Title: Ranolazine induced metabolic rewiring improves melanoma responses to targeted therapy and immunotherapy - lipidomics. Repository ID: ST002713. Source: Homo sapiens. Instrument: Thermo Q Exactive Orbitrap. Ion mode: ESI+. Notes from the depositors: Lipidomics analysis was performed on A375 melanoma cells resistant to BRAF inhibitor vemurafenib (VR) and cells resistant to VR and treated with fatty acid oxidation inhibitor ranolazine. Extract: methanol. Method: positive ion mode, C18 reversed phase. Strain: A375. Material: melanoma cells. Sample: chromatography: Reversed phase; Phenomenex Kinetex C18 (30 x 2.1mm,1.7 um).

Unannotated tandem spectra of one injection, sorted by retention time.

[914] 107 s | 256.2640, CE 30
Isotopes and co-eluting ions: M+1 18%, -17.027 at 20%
67.074 17
103.940 16
118.947 17
209.921 17
256.263 100

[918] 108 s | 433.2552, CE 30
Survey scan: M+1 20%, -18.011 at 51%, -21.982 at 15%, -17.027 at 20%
51.927 15
59.059 15
59.061 100
89.912 17
282.913 21
383.101 18

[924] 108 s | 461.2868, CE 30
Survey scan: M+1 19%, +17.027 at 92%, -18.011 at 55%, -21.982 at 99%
59.061 100
92.104 32
94.859 19
235.063 26
253.899 27
443.142 29

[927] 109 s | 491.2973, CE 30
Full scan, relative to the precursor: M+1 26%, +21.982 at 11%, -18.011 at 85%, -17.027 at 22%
59.061 100
64.960 17
72.912 18
92.102 23
100.913 15
205.046 19
213.124 18

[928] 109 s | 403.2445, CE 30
52.887 25
59.061 100
63.469 26
89.352 25
92.105 43
93.677 25
108.277 30
134.308 26
270.375 26
273.285 30

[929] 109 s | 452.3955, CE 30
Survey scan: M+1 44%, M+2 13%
59.061 48
89.060 100
104.143 54
138.870 47
408.686 47

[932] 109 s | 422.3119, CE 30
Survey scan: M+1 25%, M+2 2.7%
59.061 54
69.071 100
137.916 61
391.932 78

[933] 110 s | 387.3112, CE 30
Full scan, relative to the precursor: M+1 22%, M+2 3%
57.034 76
57.071 38
59.061 100
71.086 45
75.045 100
85.102 39
92.101 48
95.086 55
105.070 41
142.142 35

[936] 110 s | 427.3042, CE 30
57.054 21
59.061 65
73.045 24
91.033 27
92.102 54
142.108 25
427.303 100

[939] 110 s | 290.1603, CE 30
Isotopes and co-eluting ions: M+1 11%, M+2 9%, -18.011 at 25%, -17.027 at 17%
71.916 53
92.102 100
169.087 68
272.128 62

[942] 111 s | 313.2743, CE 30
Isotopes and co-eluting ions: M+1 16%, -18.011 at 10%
57.071 46
71.086 46
83.086 34
85.102 36
91.055 100
95.086 51
149.024 30
179.222 27
235.204 32
313.273 55

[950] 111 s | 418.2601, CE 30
59.061 35
88.113 38
92.103 100
135.080 50
164.988 36
191.107 72
209.119 36
341.679 40

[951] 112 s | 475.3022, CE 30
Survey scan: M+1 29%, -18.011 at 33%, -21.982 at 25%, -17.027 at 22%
50.815 15
52.677 14
54.300 14
59.061 100
63.211 15
68.344 16
88.803 17
107.711 16
117.979 16

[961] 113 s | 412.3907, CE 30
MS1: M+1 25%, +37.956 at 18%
59.061 100
80.007 14
86.879 13
121.872 17
236.816 15
401.483 17

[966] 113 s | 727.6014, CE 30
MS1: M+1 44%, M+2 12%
59.061 100
92.106 3

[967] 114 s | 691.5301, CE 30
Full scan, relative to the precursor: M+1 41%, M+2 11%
59.061 6
92.104 12
212.113 4
379.261 5
436.818 3
547.643 4
666.455 4
691.530 100

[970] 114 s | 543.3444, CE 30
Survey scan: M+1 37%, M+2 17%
59.061 100
92.100 6
92.105 6
434.807 6

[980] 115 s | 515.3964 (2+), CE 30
85.102 4
92.101 6
112.029 16
149.012 5
223.049 11
231.143 34
313.205 12
313.274 5
350.258 100
387.243 14

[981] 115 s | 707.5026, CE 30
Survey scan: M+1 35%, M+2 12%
50.918 29
59.061 35
79.938 30
92.106 100
96.081 36
188.045 36
196.060 32
235.150 34
378.751 41
587.926 41

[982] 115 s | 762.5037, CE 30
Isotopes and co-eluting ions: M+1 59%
92.104 10
175.959 11
203.100 12
295.194 24
313.205 100
331.216 36
369.228 16
432.227 76
457.081 12
461.215 12

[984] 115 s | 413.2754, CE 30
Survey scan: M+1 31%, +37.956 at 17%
59.061 24
101.041 29
157.067 23
175.045 51
184.961 7
219.022 6
236.292 6
353.266 100

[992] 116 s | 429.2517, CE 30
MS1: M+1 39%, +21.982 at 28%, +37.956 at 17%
59.061 62
75.969 15
92.101 27
92.106 27
139.945 15
247.138 20
295.195 23
313.204 100
331.216 25

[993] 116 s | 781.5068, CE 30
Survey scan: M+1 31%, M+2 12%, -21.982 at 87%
59.061 29
61.927 25
92.100 44
92.105 92
159.867 25
213.002 100
248.127 31
273.733 28
451.230 73
590.508 30

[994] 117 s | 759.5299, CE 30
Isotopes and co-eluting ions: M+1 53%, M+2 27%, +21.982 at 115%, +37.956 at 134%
92.101 46
185.919 15
237.770 16
282.034 17
294.878 17
295.195 18
313.205 100
331.217 23
516.858 18
533.847 18

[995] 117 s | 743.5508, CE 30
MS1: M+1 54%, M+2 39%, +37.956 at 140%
59.061 52
95.963 44
163.049 39
175.045 100
195.894 31
371.264 47
413.277 58

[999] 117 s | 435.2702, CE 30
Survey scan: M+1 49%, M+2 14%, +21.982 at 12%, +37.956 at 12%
59.061 100
67.999 16
92.101 29
92.106 18
104.993 66
129.158 17
173.058 19
213.136 18
301.211 19

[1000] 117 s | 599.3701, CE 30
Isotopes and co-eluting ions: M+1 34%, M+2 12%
53.030 7
58.048 7
59.061 100
92.101 14
111.982 9
229.011 9

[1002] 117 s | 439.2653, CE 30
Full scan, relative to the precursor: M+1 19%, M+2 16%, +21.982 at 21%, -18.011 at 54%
56.015 11
59.061 100
92.101 23
133.984 13
346.667 12
408.491 13
416.996 13

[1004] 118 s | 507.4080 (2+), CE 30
92.100 75
92.105 62
122.456 38
139.257 41
170.218 42
275.170 39
276.739 37
371.262 100
566.113 42
576.526 39

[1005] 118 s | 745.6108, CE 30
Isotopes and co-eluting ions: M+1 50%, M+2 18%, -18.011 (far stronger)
59.061 100
92.103 40
134.003 14
455.455 16

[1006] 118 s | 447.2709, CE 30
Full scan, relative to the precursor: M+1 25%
56.002 12
59.061 100
80.992 11
233.059 12
287.208 13
329.653 14

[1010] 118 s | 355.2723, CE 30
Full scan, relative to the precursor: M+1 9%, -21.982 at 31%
59.061 11
91.058 15
92.101 13
95.086 14
132.116 12
153.816 9
277.079 11
355.273 100

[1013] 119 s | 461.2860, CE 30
59.061 100
60.914 10
65.976 9
92.105 11
341.211 11
376.075 11

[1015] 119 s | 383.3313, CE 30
50.051 39
59.061 75
78.003 39
92.104 47
226.833 42
281.282 49
383.330 100

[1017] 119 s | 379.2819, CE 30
59.061 100
68.955 58
90.869 62
107.085 54
149.946 71
379.282 75

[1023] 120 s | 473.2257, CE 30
59.061 92
92.102 17
142.948 100
155.822 11
157.987 10
175.045 25
222.245 11
394.724 11
413.274 25

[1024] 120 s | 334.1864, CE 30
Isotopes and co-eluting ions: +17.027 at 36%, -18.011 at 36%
53.052 79
57.053 89
61.932 79
107.952 90
282.822 100

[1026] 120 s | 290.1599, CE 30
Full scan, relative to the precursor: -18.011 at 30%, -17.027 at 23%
50.943 34
92.104 73
106.074 50
127.075 53
169.086 100
180.188 38

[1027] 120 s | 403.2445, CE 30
59.061 100
92.104 21
96.866 16
200.870 17

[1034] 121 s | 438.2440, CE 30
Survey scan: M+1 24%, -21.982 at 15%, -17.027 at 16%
69.909 17
88.026 17
92.101 33
107.967 100
128.843 19
179.968 18
193.187 16
291.048 17
407.929 21
408.397 18

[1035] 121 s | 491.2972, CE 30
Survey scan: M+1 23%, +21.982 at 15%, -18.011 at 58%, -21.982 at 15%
59.061 100
92.102 22
107.038 9
151.934 10
320.984 11
322.298 10
417.767 10

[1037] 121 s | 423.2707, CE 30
55.911 17
59.061 100
92.100 21
92.105 42

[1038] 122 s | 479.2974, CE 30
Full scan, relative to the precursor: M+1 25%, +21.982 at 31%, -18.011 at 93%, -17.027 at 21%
59.061 100
87.990 11
92.102 28
209.117 16
247.014 13

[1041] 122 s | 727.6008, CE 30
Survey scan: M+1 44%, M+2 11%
59.061 100
92.103 2

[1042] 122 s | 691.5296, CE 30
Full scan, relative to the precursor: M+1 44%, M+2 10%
59.061 5
91.027 2
92.101 2
176.971 2
314.200 2
379.265 4
447.351 3
453.297 6
612.224 2
691.530 100

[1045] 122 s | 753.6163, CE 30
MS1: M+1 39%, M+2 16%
59.061 100
92.103 29
437.953 25
450.682 24
456.819 24
663.000 31

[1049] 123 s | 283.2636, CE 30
74.971 55
81.071 100
92.103 60
95.086 71
109.065 60
121.101 70
195.933 57
242.936 60
243.958 58
283.263 82

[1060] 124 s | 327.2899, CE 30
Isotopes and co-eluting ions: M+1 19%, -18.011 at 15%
57.034 44
57.071 79
69.071 35
71.086 82
85.102 45
92.104 30
95.086 89
98.985 77
109.101 30
327.289 100

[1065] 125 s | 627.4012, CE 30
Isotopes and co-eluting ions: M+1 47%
54.907 5
59.061 100
71.104 5
92.104 16
194.169 6

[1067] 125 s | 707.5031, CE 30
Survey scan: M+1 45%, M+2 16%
54.915 52
59.061 100
65.904 59
104.126 65
122.942 77
168.012 62
474.752 71

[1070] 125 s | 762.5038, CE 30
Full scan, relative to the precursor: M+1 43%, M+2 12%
119.955 38
266.122 44
310.733 40
313.205 100
364.058 47
364.104 42
432.223 79
755.800 47

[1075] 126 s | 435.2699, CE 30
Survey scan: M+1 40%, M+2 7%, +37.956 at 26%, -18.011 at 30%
59.061 100
92.101 19
92.106 14
104.993 32
145.155 12
212.118 13
353.267 25

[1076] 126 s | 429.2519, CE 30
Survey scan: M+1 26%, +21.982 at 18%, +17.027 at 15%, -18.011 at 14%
59.061 100
60.961 12
92.103 18
156.107 15
281.260 15
313.204 53

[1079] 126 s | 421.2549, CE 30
55.942 9
59.061 100
79.924 10
92.103 25
102.026 10
109.928 10
240.275 12
241.002 12
271.220 12
306.206 12

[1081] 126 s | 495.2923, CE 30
59.061 100
92.105 30
185.822 11
225.124 13
264.017 10
455.122 12

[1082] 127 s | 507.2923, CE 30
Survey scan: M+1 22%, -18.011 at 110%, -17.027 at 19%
59.061 100
162.165 26
365.762 18

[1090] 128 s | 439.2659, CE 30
53.686 8
58.850 8
59.061 100
62.418 9
93.341 8
100.169 8
114.531 10
162.415 10
219.561 10
366.566 10

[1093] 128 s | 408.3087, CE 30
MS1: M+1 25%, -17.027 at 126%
59.061 31
92.102 100
109.102 29
147.145 33
153.111 29
354.264 38

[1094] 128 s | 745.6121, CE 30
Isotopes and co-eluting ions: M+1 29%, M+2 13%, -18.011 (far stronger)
59.061 100
172.885 52
263.894 55
488.368 65

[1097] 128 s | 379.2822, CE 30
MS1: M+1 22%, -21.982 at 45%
59.061 64
59.959 35
66.962 35
77.001 40
92.104 70
196.833 42
209.826 45
379.280 100

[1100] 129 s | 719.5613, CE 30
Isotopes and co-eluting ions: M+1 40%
55.047 7
59.061 16
66.408 7
67.590 7
68.401 7
110.237 8
719.562 100

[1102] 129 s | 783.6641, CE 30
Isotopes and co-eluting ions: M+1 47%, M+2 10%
59.061 100
92.105 3
618.516 3
692.667 3
744.509 3

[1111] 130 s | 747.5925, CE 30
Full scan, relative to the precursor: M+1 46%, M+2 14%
59.062 3
83.066 6
92.102 4
195.925 3
250.175 3
360.753 3
406.250 3
636.060 4
728.046 3
747.592 100

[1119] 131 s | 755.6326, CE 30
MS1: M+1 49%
59.061 100
72.826 16
90.712 14
92.102 28
106.494 13
126.327 15
130.806 14
259.577 17
402.514 16
610.342 18

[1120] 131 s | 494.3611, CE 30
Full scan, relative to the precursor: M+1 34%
51.949 8
59.061 11
92.102 19
208.881 9
322.347 100
340.358 32
359.754 7
452.144 8
476.344 9
494.362 13

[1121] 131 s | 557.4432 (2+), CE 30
92.103 7
112.029 9
131.002 4
223.049 5
245.159 22
323.228 5
341.237 14
378.289 100
378.791 13
415.272 8

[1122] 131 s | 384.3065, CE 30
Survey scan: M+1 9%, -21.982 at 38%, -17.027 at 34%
82.922 47
92.101 100
161.887 48
280.016 49

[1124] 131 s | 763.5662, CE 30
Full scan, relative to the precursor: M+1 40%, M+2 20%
59.061 24
89.006 32
92.102 100
158.101 27
517.250 30
755.853 31

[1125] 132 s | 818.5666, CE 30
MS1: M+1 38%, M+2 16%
92.103 44
341.238 100
397.264 26
460.257 55

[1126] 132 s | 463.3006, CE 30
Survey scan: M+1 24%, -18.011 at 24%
57.957 19
59.061 100
92.102 42
104.993 40
134.944 21
136.025 24
190.079 25
256.898 20

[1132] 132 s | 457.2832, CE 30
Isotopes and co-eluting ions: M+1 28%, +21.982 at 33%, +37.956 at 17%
57.957 13
59.061 100
91.081 17
201.772 15
341.236 35
345.223 17

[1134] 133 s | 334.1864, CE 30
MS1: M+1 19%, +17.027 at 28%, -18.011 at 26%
92.105 100
99.052 66
114.886 55
211.206 64

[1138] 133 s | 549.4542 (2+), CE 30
104.040 46
112.499 49
131.538 45
399.297 100

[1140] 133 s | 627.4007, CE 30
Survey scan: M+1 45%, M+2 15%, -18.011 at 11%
59.061 100
67.053 5
111.010 5
143.896 5

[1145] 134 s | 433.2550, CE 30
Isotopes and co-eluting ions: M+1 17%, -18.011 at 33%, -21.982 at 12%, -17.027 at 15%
59.061 100
71.957 10
92.102 20
106.864 13
152.064 10
245.258 11

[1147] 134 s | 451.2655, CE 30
59.061 100
61.989 11
62.996 10
92.104 23
129.990 12
137.008 13
221.887 12
242.785 13

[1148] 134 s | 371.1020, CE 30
57.007 34
59.061 100
73.048 64
91.058 97
111.045 43
129.055 69
285.009 100

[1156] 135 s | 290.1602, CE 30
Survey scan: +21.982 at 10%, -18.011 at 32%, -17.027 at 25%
127.150 26
159.062 25
167.108 32
169.086 100

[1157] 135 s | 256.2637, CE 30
51.489 16
62.112 19
77.663 19
179.211 21
249.273 24
250.364 20
256.263 100

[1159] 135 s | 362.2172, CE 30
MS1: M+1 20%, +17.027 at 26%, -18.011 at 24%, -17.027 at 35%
59.037 79
60.294 70
139.300 83
197.550 78
207.633 100
286.254 93

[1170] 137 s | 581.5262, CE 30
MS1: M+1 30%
54.084 11
59.061 100
92.100 18
92.105 33
193.766 15

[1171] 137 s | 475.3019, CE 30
59.061 100
65.036 9
140.156 9
168.153 8
195.007 9
223.063 13
225.043 19
312.245 9
322.067 9
335.996 10

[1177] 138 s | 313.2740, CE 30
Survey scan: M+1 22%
57.034 32
57.071 85
71.086 59
81.071 19
83.086 28
85.102 42
92.101 23
95.086 48
109.102 22
313.274 100

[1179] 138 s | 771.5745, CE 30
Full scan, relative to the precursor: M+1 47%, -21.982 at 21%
59.061 5
92.100 6
92.105 9
171.006 7
261.068 6
301.141 17
413.266 100
517.551 6
556.526 6
644.863 7

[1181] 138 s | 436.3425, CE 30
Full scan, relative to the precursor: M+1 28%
57.071 17
59.061 23
92.102 26
135.081 26
149.024 87
167.034 26
197.878 14
209.118 100
414.315 14
426.305 16

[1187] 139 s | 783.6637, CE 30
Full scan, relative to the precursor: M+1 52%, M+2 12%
59.061 100

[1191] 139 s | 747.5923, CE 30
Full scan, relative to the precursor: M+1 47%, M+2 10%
59.061 7
81.916 4
83.066 5
92.103 19
204.941 5
649.973 5
747.592 100

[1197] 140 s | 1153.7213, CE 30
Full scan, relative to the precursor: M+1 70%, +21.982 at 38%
92.103 4
121.029 4
140.830 3
213.904 4
252.269 7
264.269 100
274.092 7
282.278 10
502.495 5
520.509 11

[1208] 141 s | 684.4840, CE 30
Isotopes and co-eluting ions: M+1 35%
59.061 4
79.103 2
88.113 100
92.105 5
151.950 2

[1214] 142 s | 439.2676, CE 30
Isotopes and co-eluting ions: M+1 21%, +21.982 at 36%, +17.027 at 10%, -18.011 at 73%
59.061 100
66.931 12
80.949 51
81.889 11
85.994 12
92.104 57
223.920 13
231.106 15
408.132 14

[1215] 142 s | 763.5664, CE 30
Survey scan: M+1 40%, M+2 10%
53.548 25
57.203 29
59.061 56
65.782 31
91.162 34
145.423 31
184.074 100
292.520 35

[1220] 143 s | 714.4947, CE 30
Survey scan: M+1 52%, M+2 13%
56.988 4
58.998 4
59.062 4
76.077 4
92.101 14
92.107 4
118.123 100
131.005 4
147.003 5
599.199 4

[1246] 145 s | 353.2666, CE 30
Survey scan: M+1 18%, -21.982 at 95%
58.897 35
69.071 42
92.101 100
109.101 43
265.139 38
305.882 47
353.265 68

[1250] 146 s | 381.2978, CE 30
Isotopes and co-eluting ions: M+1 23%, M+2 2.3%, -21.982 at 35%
59.061 6
74.065 3
92.104 7
184.150 3
247.292 3
315.705 3
381.298 100

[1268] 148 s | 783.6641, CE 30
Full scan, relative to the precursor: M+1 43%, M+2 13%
59.061 100
63.040 10
64.940 12
92.103 25
112.071 13
114.944 11
210.839 12
524.191 12
657.693 12

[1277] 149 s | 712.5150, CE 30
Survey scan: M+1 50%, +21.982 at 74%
88.113 100
92.104 22
341.882 8
360.760 8
420.186 10
464.732 8
611.634 9

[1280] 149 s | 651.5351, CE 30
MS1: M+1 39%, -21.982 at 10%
59.061 100
66.927 26
81.071 26
92.101 94
95.086 57
107.086 26
111.117 28
184.074 39
265.871 31
286.702 30

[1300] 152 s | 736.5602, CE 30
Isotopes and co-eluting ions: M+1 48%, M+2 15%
59.061 6
70.973 2
83.887 2
86.097 4
92.105 8
167.056 3
184.074 100
188.231 3
324.794 3
331.129 2

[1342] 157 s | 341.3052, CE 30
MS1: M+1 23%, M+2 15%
57.071 87
69.071 21
71.086 52
81.070 18
83.086 21
85.102 19
92.103 23
95.086 41
109.102 26
341.304 100

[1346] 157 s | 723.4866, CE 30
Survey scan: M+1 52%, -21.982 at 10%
59.061 100
80.897 7
92.103 32
154.041 8
184.074 14
470.554 8
498.346 8
531.182 9
551.668 8

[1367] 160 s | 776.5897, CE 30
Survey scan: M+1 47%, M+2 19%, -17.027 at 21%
69.071 3
86.097 5
92.100 5
92.106 6
95.086 3
184.073 100
516.849 3
591.530 10
601.802 3
707.368 3

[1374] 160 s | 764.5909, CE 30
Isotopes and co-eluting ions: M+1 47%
86.097 5
184.073 100

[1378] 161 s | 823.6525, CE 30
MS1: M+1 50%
86.097 2
92.101 2
184.074 100
299.773 2
582.015 2
706.531 3

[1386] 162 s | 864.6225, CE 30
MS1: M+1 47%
80.984 2
86.097 4
92.101 6
92.107 4
179.804 2
184.074 100
185.076 6
264.271 2
448.427 3
603.670 3

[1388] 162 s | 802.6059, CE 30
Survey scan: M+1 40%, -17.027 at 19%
70.923 4
86.097 7
92.105 26
182.053 5
184.074 100
219.175 44
220.177 20
339.723 6
692.053 5

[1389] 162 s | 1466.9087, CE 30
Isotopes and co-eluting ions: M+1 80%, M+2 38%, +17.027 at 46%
138.055 19
144.066 20
184.073 100
185.076 22
186.077 41
204.087 49
264.269 24
463.895 11
630.615 12
1424.570 14

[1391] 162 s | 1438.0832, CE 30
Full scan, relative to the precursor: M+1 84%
125.000 7
184.073 100
259.860 2
330.751 2
670.576 2
705.637 3
706.537 2
715.776 2

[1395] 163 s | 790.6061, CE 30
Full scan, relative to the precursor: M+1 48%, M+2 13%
86.097 6
184.073 100
605.551 6
732.553 2

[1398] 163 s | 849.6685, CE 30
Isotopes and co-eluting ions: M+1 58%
86.097 5
92.100 2
92.106 2
184.073 100
732.547 3

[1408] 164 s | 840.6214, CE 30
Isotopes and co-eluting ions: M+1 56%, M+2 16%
86.097 6
92.101 3
184.074 100

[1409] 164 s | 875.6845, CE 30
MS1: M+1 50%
86.097 4
92.105 5
184.074 100
758.567 4

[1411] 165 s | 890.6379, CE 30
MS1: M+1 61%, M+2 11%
86.097 6
92.105 4
125.000 3
184.074 100
185.077 3

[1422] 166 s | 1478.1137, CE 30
184.074 100
213.147 6
235.944 5
391.779 5
765.832 6
934.757 7
1261.143 7
1363.901 6
1441.866 6

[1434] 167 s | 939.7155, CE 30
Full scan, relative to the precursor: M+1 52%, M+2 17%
68.002 9
82.104 10
92.104 79
184.073 100
253.097 12
331.380 11
405.159 10
710.616 12
845.705 13

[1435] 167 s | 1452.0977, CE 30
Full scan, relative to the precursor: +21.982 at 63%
110.950 9
178.956 9
184.074 100
191.113 10
636.046 10
641.371 10
1089.206 11

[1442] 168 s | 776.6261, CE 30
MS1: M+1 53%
86.097 6
92.106 5
184.073 100
185.077 4
531.635 2

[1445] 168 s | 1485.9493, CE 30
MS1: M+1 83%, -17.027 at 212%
126.055 49
184.073 66
186.076 70
204.086 100
219.946 47
264.268 97
282.280 49
484.686 46
660.113 47
860.533 56

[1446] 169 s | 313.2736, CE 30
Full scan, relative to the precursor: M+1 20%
57.071 67
69.071 45
71.087 64
81.071 42
85.102 50
91.055 41
95.086 54
109.102 47
299.947 36
313.273 100
